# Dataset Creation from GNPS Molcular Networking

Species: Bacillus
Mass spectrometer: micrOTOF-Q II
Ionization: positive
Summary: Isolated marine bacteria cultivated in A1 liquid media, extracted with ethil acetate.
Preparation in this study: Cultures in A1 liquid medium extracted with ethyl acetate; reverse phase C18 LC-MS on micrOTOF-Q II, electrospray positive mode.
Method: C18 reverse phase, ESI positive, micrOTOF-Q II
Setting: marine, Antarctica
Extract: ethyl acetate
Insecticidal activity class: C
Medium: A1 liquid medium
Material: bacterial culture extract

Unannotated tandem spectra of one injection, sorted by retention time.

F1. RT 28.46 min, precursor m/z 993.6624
309.2168:290
310.2174:90
327.2271:242
328.1981:166
329.2719:81
342.1994:103
395.2730:69
405.2719:52
422.3030:77
423.2820:73
440.3113:200
441.2841:189
442.2793:85
685.4466:172
686.4564:123
976.6445:79
977.6361:75
993.6603:999

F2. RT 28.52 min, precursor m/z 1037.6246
378.0729:18
519.2904:26
520.2917:22
526.3823:18
557.3134:44
654.3242:22
673.4560:136
674.4705:52
685.4440:25
696.4386:18
769.5170:24
793.6785:18
878.5246:23
993.6552:57
1019.6196:62
1020.6107:37
1021.6422:44
1037.6235:999

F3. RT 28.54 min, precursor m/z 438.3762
105.0654:85
107.0902:77
127.1482:126
133.0852:508
172.8129:87
239.1656:151
291.2304:211
295.2122:97
299.8628:99
313.2836:102
337.2448:75
399.1852:73
404.3353:118
419.2229:87
421.3528:999
422.3588:205
423.3753:106
436.3555:176

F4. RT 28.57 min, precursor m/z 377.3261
107.9611:978
117.0501:749
251.0420:479
251.2364:354
270.0491:500
273.1622:437
295.2238:999
299.2123:416
304.1857:541
326.2497:603
336.2462:458
337.2613:729
342.1464:999
342.3491:333
346.2071:416
358.2357:624
363.3253:978
375.2603:520

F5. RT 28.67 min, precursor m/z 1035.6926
328.1836:64
342.2108:64
351.2431:229
352.2450:69
360.2149:83
369.2624:119
441.2705:110
459.2845:85
464.3122:155
465.3203:64
482.3321:91
557.3070:94
673.4590:267
674.4598:84
685.4547:192
993.6526:71
1019.5983:86
1035.6906:999

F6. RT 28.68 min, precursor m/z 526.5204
103.0509:25
107.0537:36
121.0641:34
133.0874:27
270.2770:77
271.1520:21
283.2669:76
287.2357:44
291.2305:426
293.1712:38
311.1865:429
327.2027:84
331.2653:73
335.2542:30
387.2390:41
437.3157:66
513.3799:136
526.5181:999

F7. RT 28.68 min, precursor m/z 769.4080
109.0968:41
121.0637:30
280.1942:33
291.1936:45
529.3633:53
577.5137:35
578.5499:41
615.4408:67
616.4354:30
633.4363:999
634.4427:420
635.4724:79
636.4536:38
684.4019:42
749.5317:57
750.4904:70
766.5583:287
767.5624:133

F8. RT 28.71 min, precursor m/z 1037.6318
297.1901:31
351.2254:29
422.3199:28
440.3041:34
441.2726:50
557.2912:74
558.3033:39
654.3208:34
673.4581:119
674.4552:49
685.4471:36
993.6543:159
994.6711:106
995.6602:36
1019.6085:70
1020.6435:46
1021.6316:33
1037.6223:999

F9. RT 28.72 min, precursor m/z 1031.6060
326.2456:27
342.2016:27
351.2550:49
360.2057:26
369.2896:25
371.3206:27
436.3020:22
447.3177:19
482.3524:22
497.2888:20
595.4656:31
673.4499:35
682.4628:20
685.4535:35
787.4411:60
918.5252:25
1017.6541:35
1031.6089:999

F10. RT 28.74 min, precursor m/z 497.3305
109.0929:483
135.1122:372
261.2180:406
265.1561:457
283.2534:364
294.1968:466
309.2244:957
327.2366:991
328.1763:991
330.2841:364
396.2616:737
422.2981:559
440.3070:796
441.2700:999
455.2913:804
459.2815:559
460.3381:449
495.2686:372

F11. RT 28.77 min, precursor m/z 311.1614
89.0513:211
103.8768:178
105.0653:633
118.1038:355
135.0407:999
161.0914:444
177.0695:477
293.1434:466
295.2606:377

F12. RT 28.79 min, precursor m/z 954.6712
109.0976:526
115.1025:462
121.0597:709
165.0962:580
262.2091:440
291.2195:999
305.2101:419
310.2191:365
357.2832:408
409.2711:419
421.1229:344
523.3951:344
555.3716:333
573.3448:537
600.2080:559
648.4508:548
764.5621:387
847.6125:526

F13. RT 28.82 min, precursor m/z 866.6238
131.0454:532
238.1149:693
324.2378:516
325.1412:660
325.2214:548
329.3198:548
358.7467:999
392.2936:516
423.2980:790
465.2780:532
491.8236:548
537.3658:709
544.0809:532
618.4258:564
621.6891:628
631.3871:580
633.4387:532
660.4302:790

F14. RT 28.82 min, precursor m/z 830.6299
97.0564:170
111.0445:223
254.0860:184
299.7130:218
336.1319:165
355.0115:184
383.1404:189
397.3269:218
406.2987:204
407.3641:267
424.3372:325
458.0451:175
545.4251:218
733.3416:189
759.4130:184
795.3904:175
815.5717:315
830.6224:999

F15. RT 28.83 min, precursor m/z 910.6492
113.0759:856
135.0792:999
275.2897:535
291.2223:749
297.1902:642
353.0832:482
374.1570:535
422.4087:714
440.2736:660
473.2827:518
479.3106:678
498.8330:642
524.3119:642
689.4600:571
690.4282:642
822.5400:945
854.5463:518
896.6843:518

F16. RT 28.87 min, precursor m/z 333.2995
91.0467:698
95.1288:277
102.9664:144
130.0884:385
172.9496:132
256.2747:120
260.0774:108
299.1237:313
315.2151:470
317.2418:999
331.2018:301
331.7865:108

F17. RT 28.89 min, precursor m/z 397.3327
91.0540:366
93.0628:125
105.0679:294
107.0507:159
111.0927:146
121.0666:511
149.0926:127
259.2057:239
261.2257:278
262.2141:135
277.2133:387
283.2191:196
295.2288:631
305.2452:999
365.2974:162
379.3427:130
381.3478:225
395.3658:151

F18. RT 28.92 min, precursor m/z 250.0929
101.0331:236
104.0594:132
105.0307:999
106.0253:118
107.9882:111
130.0406:845
134.9973:72
169.1219:208
203.0643:118
205.0775:132

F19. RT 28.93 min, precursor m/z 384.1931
95.0466:378
97.0783:585
119.0833:646
144.0792:365
145.0790:451
243.1829:487
265.0963:402
272.0717:999
292.2629:451
313.1005:524
337.0359:999
338.2565:353
349.3066:609
354.1281:451
365.2934:365
368.2400:670
382.3463:390
382.4571:731

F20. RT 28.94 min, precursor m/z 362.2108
91.0394:242
101.0545:666
105.0323:636
140.9642:257
190.0570:394
250.0719:666
271.2320:545
287.1139:999
289.2852:454
293.1325:666
332.1972:545
344.2489:76
345.2105:515
352.0400:197
360.1410:333
360.2542:651

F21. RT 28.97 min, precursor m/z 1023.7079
328.1867:130
339.2628:999
340.2673:327
441.2723:224
442.2761:76
452.3452:410
453.3536:151
565.4321:130
572.3657:59
664.4980:260
665.5011:125
666.5068:59
685.4507:526
686.4538:214
892.6079:62
893.6144:73
1006.6915:55
1023.7051:498

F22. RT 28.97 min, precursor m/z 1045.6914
318.1499:26
336.1620:22
389.2206:25
417.2087:42
447.2059:24
465.2001:21
546.2613:36
582.2893:190
583.2941:67
596.3154:57
703.5269:22
801.5131:127
802.5208:56
819.5305:25
932.6088:47
933.6028:45
934.6252:18
1045.6820:999

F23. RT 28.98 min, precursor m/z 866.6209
95.0819:538
106.0611:487
107.0464:474
147.0809:653
273.2165:525
292.2280:500
336.2647:666
367.7556:640
370.3317:525
423.2505:960
449.2049:512
509.3523:500
516.3322:525
543.4297:525
658.4575:999
801.3619:538
850.5880:615
851.5621:525

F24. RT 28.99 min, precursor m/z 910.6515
92.0522:514
283.2607:599
291.2374:599
292.2303:999
311.2887:614
315.2158:699
324.0810:571
339.1009:514
373.1422:714
389.2802:528
425.3214:671
438.2698:542
463.1742:528
515.4341:528
580.2017:514
594.0967:557
646.9092:970
703.5143:571

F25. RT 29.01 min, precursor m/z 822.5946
111.0630:49
117.0957:58
291.2338:93
312.1746:43
315.1348:48
316.1869:46
331.2633:66
423.1755:72
423.3039:451
463.3271:65
591.4918:47
613.4305:79
614.4132:97
672.4658:72
678.4364:46
805.5603:128
806.5668:78
822.5922:999

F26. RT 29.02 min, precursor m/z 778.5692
95.0791:45
105.0625:66
107.0777:78
261.2259:40
306.2546:49
307.2538:42
316.1271:53
335.2608:41
408.3350:43
447.3071:93
569.4061:98
570.4003:80
628.4457:40
761.5608:151
762.2545:46
762.5493:83
763.5674:46
778.5648:999

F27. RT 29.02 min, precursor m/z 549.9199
97.0226:199
117.0897:999
119.0834:435
190.9249:220
291.2140:592
292.2298:190
298.3442:380
309.2378:263
349.2589:679
357.1376:254
407.2938:607
424.2591:205
425.3088:181
437.2594:187
465.3420:242
547.3321:368
547.5167:332
548.3453:193

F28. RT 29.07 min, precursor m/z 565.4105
133.0842:932
257.2033:416
265.1649:553
285.2776:447
287.1244:447
298.3376:734
309.1657:394
318.9507:492
327.2008:416
357.1443:742
358.1470:825
378.2237:454
397.2347:469
428.7621:454
442.2420:560
547.2990:507
563.3719:590
563.5595:999

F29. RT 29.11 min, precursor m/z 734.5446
105.0667:43
335.2727:34
355.2487:50
357.1502:49
399.2357:96
423.2998:44
469.9933:34
525.3797:114
583.4193:48
584.4187:35
683.4236:39
717.5246:124
718.5249:59
718.7469:30
719.5056:34
732.5395:205
732.8185:37
734.5408:999

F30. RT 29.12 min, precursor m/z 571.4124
91.0559:267
101.0668:321
105.0670:202
107.0859:305
119.0467:199
121.0671:559
269.1753:225
291.2254:607
331.2577:553
335.2581:839
355.2133:999
356.1931:215
371.2311:292
372.2329:225
481.3446:819
553.4415:202
557.3967:507
571.4122:337

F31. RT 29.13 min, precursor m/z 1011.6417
357.1433:49
365.1830:28
474.2624:27
576.3387:43
579.4744:30
671.4549:27
700.4711:37
771.4344:78
772.4553:28
863.4984:27
898.5674:112
899.5472:39
916.5667:30
987.6330:28
993.6455:32
994.6441:51
994.8481:35
1011.6426:999

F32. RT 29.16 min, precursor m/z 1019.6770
328.1865:148
335.2322:204
336.2333:96
342.2030:63
353.2449:171
355.2931:52
395.2644:64
403.2961:45
441.2732:177
442.2763:64
448.3207:70
449.3076:50
466.3275:177
467.3346:58
579.4168:54
685.4491:141
686.4484:83
1019.6732:999

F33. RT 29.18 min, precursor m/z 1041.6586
270.0283:8
299.2546:7
466.2966:5
481.2618:7
594.3392:5
683.4915:6
725.5135:7
726.4939:6
797.4741:21
798.5137:6
861.4500:6
928.5740:23
929.5656:10
930.5565:8
969.6571:9
1013.9970:5
1024.6525:8
1041.6560:999

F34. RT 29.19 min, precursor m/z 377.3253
91.0613:293
105.0298:323
128.0437:278
129.0202:293
139.0142:315
145.0977:323
250.0916:285
284.1144:248
299.2309:999
300.2377:398
308.1177:255
323.1526:248
336.9423:255
340.2870:240
353.1365:270
359.2155:330
375.0869:240
375.2642:826

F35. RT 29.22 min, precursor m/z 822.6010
121.0615:60
291.2296:93
292.2366:51
305.2465:46
333.2408:37
423.3052:177
424.3239:41
487.2967:55
613.4403:124
614.4354:108
615.4453:85
671.4860:46
672.4762:60
673.4616:37
805.5731:85
806.5632:126
807.5896:48
822.5911:999

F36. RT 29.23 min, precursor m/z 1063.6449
369.2818:71
383.2963:169
467.3140:78
482.3675:53
496.3712:91
557.3111:115
593.4158:72
654.3325:52
685.4459:146
699.4951:132
700.4600:115
733.5497:54
827.5437:71
1019.6404:63
1045.6545:60
1046.6123:77
1049.6323:61
1063.6433:999

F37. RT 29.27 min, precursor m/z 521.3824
95.0868:85
270.0730:625
282.0959:91
288.0913:999
289.0959:137
310.1899:86
329.3184:108
330.1474:183
353.2212:123
386.1357:112
387.2938:117
391.3320:111
404.1277:115
415.2581:149
457.3210:92
479.3793:137
503.3131:122
518.4503:120

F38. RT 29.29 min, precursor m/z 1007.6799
309.2193:265
310.2195:56
327.2305:216
328.2358:63
329.2833:61
342.2025:299
343.2039:85
410.2749:58
422.2997:83
423.2993:80
440.3116:192
441.3113:57
455.2838:203
456.2868:63
553.4035:53
699.4554:164
700.4653:69
1007.6761:999

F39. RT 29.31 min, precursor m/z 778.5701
117.0796:25
121.0651:32
133.0875:24
291.2290:33
317.2507:25
333.2392:21
335.2556:41
337.1948:20
443.2597:35
569.4020:146
570.4140:99
571.4014:18
578.4564:18
627.4330:61
628.4418:34
761.5380:154
762.5481:75
778.5689:999

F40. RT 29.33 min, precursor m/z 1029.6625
291.2312:9
319.0444:7
357.1391:13
587.2703:8
687.4916:7
713.4760:13
785.4715:45
786.4593:10
787.5023:8
804.5159:11
811.1696:7
875.4820:8
916.5765:27
917.5470:8
957.6666:11
958.6550:13
1012.6605:8
1029.6580:999

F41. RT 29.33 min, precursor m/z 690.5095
105.0701:68
261.2261:60
291.2398:79
305.2457:67
313.1972:70
331.2631:65
355.2177:131
357.1519:62
399.2321:69
481.3654:201
510.4169:199
511.4136:105
539.3936:172
551.4923:72
673.4888:264
674.4955:98
688.5142:77
690.5161:999

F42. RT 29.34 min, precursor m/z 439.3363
103.0486:122
105.0667:247
107.0740:95
116.0700:70
121.0646:215
135.0765:103
268.8132:64
291.2285:999
299.1867:372
305.2531:148
324.0727:265
357.1437:784
358.1425:96
366.2233:66
384.3578:64
421.3463:172
422.3593:68
437.3107:661

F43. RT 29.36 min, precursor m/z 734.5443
135.0808:17
261.2253:37
291.2274:60
292.2310:23
305.2508:24
313.1990:23
349.2756:24
399.2376:61
525.3807:131
526.3794:52
583.4166:87
584.4333:46
659.4749:20
717.5196:113
718.5132:69
719.5140:30
732.5267:31
734.5431:999

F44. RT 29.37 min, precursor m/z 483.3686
91.0503:100
105.0669:123
107.0646:105
121.0626:526
165.0872:93
277.2101:137
283.1793:141
285.1671:112
291.2352:494
335.2603:300
343.2146:220
397.2716:118
415.3503:93
442.1131:78
469.3586:118
480.5447:780
481.3090:243
481.5575:999

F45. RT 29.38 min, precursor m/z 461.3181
93.0669:21
105.0698:20
111.1059:25
161.0575:21
288.2029:20
297.0887:22
303.2106:20
306.2070:22
308.2276:20
319.2356:20
332.2454:23
365.3068:29
378.2831:25
396.1291:24
429.4540:20
446.3589:29
459.2456:42
461.3241:999

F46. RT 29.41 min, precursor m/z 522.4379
109.0928:72
145.1251:100
176.0984:66
270.0755:500
288.0846:999
289.0908:149
300.0882:92
312.1191:78
330.1364:173
344.0725:97
357.1455:97
374.1233:85
386.1229:97
404.1234:115
483.3354:85
503.3132:72
520.1813:792
520.3575:143

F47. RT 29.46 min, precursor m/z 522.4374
130.1579:204
145.1230:858
146.1307:81
176.0897:98
270.0810:409
270.3224:77
283.2531:79
288.0881:999
289.0894:175
301.0995:88
330.1275:198
357.1373:125
385.1725:86
404.1294:211
446.1797:110
504.4619:82
520.1797:508
520.3398:265

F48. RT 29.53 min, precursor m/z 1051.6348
323.2220:105
343.3019:63
441.2757:167
454.3330:55
455.2790:101
549.4033:63
557.2969:66
654.3143:78
685.4555:129
686.4604:73
687.4644:233
688.4725:113
709.4413:83
1007.6797:387
1008.6736:238
1009.6690:187
1034.6582:66
1051.6407:999

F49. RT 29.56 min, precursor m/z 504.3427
91.0463:178
101.0579:157
105.0659:150
107.0811:373
278.2150:246
288.2346:225
291.2311:337
292.2403:999
293.2377:400
323.2361:171
326.2430:187
328.1793:159
341.2354:360
345.2961:184
395.2648:228
441.2743:241
442.2783:178
454.3426:175

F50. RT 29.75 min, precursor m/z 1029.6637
713.4922:9
785.4753:30
786.4755:12
916.5718:20
917.5734:12
957.6639:6
1029.6565:999

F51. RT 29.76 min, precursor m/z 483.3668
95.0479:141
108.0872:173
115.0602:150
119.0537:124
133.1032:124
261.2148:213
283.1701:843
291.2358:999
292.2284:219
339.2276:130
356.3301:158
429.3484:150
447.3738:150
464.3041:127
468.3384:130
469.3404:161
481.3009:190
481.5565:487

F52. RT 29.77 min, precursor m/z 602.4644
105.0676:86
121.0607:124
293.1694:291
305.2473:512
306.2477:101
311.1853:999
312.1935:169
335.2623:170
345.2782:226
346.2860:92
349.2639:132
451.3398:270
509.3827:86
585.4427:512
586.4289:150
587.4270:135
600.4547:101
602.4638:471

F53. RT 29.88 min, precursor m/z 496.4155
270.3164:41
283.1751:126
291.2323:81
301.2565:22
349.2773:24
483.3711:25
494.5654:999

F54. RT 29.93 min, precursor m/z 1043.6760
407.2763:15
435.1863:14
542.4822:20
582.2939:20
583.2747:16
596.3109:17
656.4852:17
706.3872:16
727.5052:26
799.5220:19
801.4703:26
900.6667:17
930.5835:31
932.5505:14
933.6128:15
1030.6461:15
1041.7485:14
1043.6747:999

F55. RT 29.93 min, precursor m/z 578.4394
117.0835:445
289.2005:380
291.2144:983
296.1033:302
349.2473:364
350.2560:321
360.1351:398
387.1507:268
397.2353:479
403.1779:529
407.3014:713
425.3145:336
465.3487:277
478.1437:999
487.2753:311
492.1430:261
498.3520:249
532.3956:367

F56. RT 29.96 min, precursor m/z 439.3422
117.0676:209
133.0713:214
170.1211:192
239.1601:188
255.1292:227
293.0486:209
305.2459:698
324.0820:292
331.1792:209
357.1496:528
376.9777:201
385.3188:209
397.2024:201
398.1807:349
405.3294:236
421.3409:663
423.2960:218
437.3126:999

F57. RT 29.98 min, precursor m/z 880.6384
122.0642:60
123.1149:64
126.1276:56
127.0429:67
298.1992:58
299.2553:999
300.2612:145
311.3643:64
398.1990:54
474.1331:77
481.3156:58
523.4740:571
524.4794:277
541.4973:150
541.6543:64
542.4771:129
577.5338:51
580.4896:54

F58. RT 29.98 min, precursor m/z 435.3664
93.0598:311
95.0450:304
103.0534:304
158.0193:351
251.0463:378
259.1814:311
266.0779:284
279.2147:459
296.2213:324
313.1798:297
333.1706:311
348.3097:445
399.3548:331
405.9572:324
419.3649:344
433.1978:999
433.3539:331
433.6833:304

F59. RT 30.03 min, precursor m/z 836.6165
105.0767:88
108.0856:99
121.0602:102
131.0790:83
267.1516:83
268.2278:92
291.2249:225
305.2965:76
318.2408:92
338.3255:76
423.3059:233
447.2887:114
487.2615:76
497.5141:88
570.4413:168
696.5450:86
774.9639:88
836.6182:999

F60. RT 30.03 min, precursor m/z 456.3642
105.0651:33
107.0529:66
117.0687:23
119.0770:49
121.0619:57
261.2224:70
299.1840:147
300.1885:24
305.2482:999
306.2494:157
313.1998:54
439.3417:83
440.3471:27

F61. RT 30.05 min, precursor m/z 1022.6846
295.2400:51
323.2356:74
328.1887:120
338.2290:72
341.2439:118
342.2018:152
356.2395:111
409.2891:55
437.3092:67
441.2700:122
451.3167:58
454.3312:72
455.2877:87
469.3397:66
700.4711:66
1007.6804:199
1008.6780:149
1022.6873:999

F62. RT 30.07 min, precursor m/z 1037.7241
328.1880:144
353.2796:999
354.2830:279
441.2743:231
442.2759:69
466.3650:522
467.3697:169
572.3702:54
579.4421:96
678.5184:250
679.5198:109
685.4476:514
686.4539:227
687.4509:53
906.6295:55
1021.6974:107
1022.6933:68
1037.7225:720

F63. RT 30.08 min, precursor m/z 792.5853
131.0673:74
291.2283:58
314.2336:59
331.2622:58
377.2259:85
399.2429:93
418.1419:77
525.3918:77
526.3854:98
544.4069:64
583.4155:94
584.4213:73
603.5325:843
604.5350:619
605.5366:122
775.5595:149
776.5919:111
792.5806:999

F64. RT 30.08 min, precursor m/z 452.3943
95.0825:136
103.0737:156
149.0145:150
271.1633:131
273.0375:207
301.2695:999
302.2814:142
305.2465:162
316.3075:128
350.2533:159
359.3108:230
361.3215:145
362.2756:128
363.2541:139
409.2106:153
417.3599:414
435.3739:763
450.4112:431

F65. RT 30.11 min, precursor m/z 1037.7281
328.1889:136
342.2016:97
353.2796:999
354.2824:233
441.2706:277
442.2749:67
455.2889:59
466.3631:453
467.3708:149
579.4501:89
678.5146:201
679.5198:114
685.4496:419
686.4534:196
687.4569:68
1021.6856:164
1022.6973:99
1037.7230:594

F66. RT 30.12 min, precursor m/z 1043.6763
656.4659:7
727.5042:12
799.4858:24
800.4873:9
930.5875:20
931.5938:16
971.7013:6
1043.6742:999

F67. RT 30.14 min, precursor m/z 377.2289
105.0546:162
117.0604:104
156.1384:999
157.1466:97
251.1291:104
261.0216:92
265.0575:85
267.1280:85
279.1356:89
295.2007:181
299.2209:139
322.2326:92
337.2404:87
340.3039:104
345.2393:85
353.1415:89
361.3109:87
375.2687:184

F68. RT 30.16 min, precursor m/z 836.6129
117.0944:50
147.0824:52
261.2256:51
289.2441:69
291.2281:185
292.2347:91
333.2298:66
443.2655:78
463.3463:74
551.5081:59
569.4150:107
570.4072:175
627.4510:133
628.4382:70
819.5796:100
820.5862:116
821.5571:60
836.6111:999

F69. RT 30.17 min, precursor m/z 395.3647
91.0481:29
95.0798:86
105.0684:114
107.0840:52
107.1478:24
109.1043:73
115.0451:23
117.0685:97
121.0972:27
133.1008:35
134.1190:23
145.0954:35
275.2758:52
290.2928:30
301.3005:35
327.3039:27
393.3405:44
395.3684:999

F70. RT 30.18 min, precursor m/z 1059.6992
323.2321:9
467.2905:12
566.5563:11
595.8365:12
621.4475:9
647.4030:13
707.4620:10
719.4802:12
743.5384:12
815.5222:88
816.5232:34
817.5489:14
833.0349:10
902.2268:11
946.6016:53
947.6207:21
948.6138:17
1059.6986:999

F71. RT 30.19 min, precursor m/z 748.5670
121.0647:59
287.2444:74
303.2396:65
305.2541:110
381.2273:88
399.2284:98
400.2322:70
481.3460:152
539.3915:237
540.3919:124
547.3241:67
597.4422:72
615.4227:999
615.6398:60
616.4260:283
731.5304:113
732.5330:128
746.5406:138

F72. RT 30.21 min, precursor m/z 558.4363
105.0728:181
119.0825:321
121.0668:308
133.0844:166
261.2174:371
267.1629:257
291.2346:759
292.2363:197
305.2493:531
325.2010:374
349.2779:799
350.2788:261
357.0719:257
373.1016:260
465.3551:192
541.4141:999
542.4151:435
558.4401:387

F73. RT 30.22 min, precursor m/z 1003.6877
282.1767:113
296.2139:229
323.2219:170
324.1945:209
326.2507:125
337.2457:200
341.2439:364
342.2374:203
395.2675:232
396.2581:178
438.2576:107
441.2769:186
504.3900:116
508.3483:199
567.4150:125
667.4678:228
668.4435:146
1003.6781:999

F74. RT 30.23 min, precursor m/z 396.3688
91.0519:179
105.0689:999
107.0846:262
114.0491:173
115.0525:241
116.0779:182
129.0683:222
131.0848:228
135.1364:182
273.2397:194
275.2743:176
277.2122:247
283.2294:253
291.1855:191
314.2939:179
325.2873:225
329.3218:247
357.1491:860
